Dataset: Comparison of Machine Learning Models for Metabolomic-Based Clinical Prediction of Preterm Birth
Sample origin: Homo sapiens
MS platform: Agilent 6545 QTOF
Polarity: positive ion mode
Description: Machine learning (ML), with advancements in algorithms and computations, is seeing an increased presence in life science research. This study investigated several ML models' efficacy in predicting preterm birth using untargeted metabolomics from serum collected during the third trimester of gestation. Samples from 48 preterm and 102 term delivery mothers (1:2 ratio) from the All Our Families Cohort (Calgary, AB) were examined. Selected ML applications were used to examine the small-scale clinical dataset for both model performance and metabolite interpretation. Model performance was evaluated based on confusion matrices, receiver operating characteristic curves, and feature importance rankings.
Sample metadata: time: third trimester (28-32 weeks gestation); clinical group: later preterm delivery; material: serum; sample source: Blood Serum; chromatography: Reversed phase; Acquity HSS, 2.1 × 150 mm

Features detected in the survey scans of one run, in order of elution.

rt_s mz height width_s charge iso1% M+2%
561 266.638 2.8e3 5 2 28 -
562 549.341 1.3e3 14 2 53 -
562 219.135 5.7e2 4 - - -
562 194.575 5.3e2 4 - - -
562 326.196 1.7e3 4 - - -
562 432.300 4.7e2 8 - - -
562 365.171 1.3e3 4 - - -
562 710.472 6.9e2 10 - - -
562 261.182 5.2e2 6 - - -
563 354.227 6.8e2 5 - - -
563 415.210 1.1e3 5 - - -
563 363.176 4.7e2 6 - - -
563 317.208 4.4e2 3 - - -
563 231.159 5.7e2 4 - - -
564 329.207 1.6e3 8 1 21 -
564 527.830 1.1e3 12 - - -
565 527.329 1.7e3 12 - - -
565 298.201 7.3e2 4 - - -
565 439.229 6.5e2 3 - - -
566 349.197 1.1e3 4 - - -
566 319.129 4.6e2 5 - - -
566 291.156 1.0e3 4 - - -
566 186.185 7.7e2 4 - - -
566 524.850 4.8e2 12 - - -
566 276.195 1.1e3 3 - - -
567 502.837 5.8e2 13 - - -
567 485.145 1.5e3 3 1 22 -
567 237.146 5.3e2 6 - - -
568 201.976 5.8e2 52 - - -
568 665.443 2.9e3 10 1 31 -
568 478.291 8.0e2 4 - - -
568 513.244 7.2e2 4 - - -
568 505.315 2.5e3 12 2 57 -
569 325.176 5.6e2 9 - - -
569 259.129 5.0e2 3 - - -
569 251.161 4.5e2 6 - - -
569 337.103 1.9e3 4 1 16 -
570 387.270 5.8e2 7 - - -
570 472.311 4.4e2 10 - - -
571 483.302 2.9e3 11 - - -
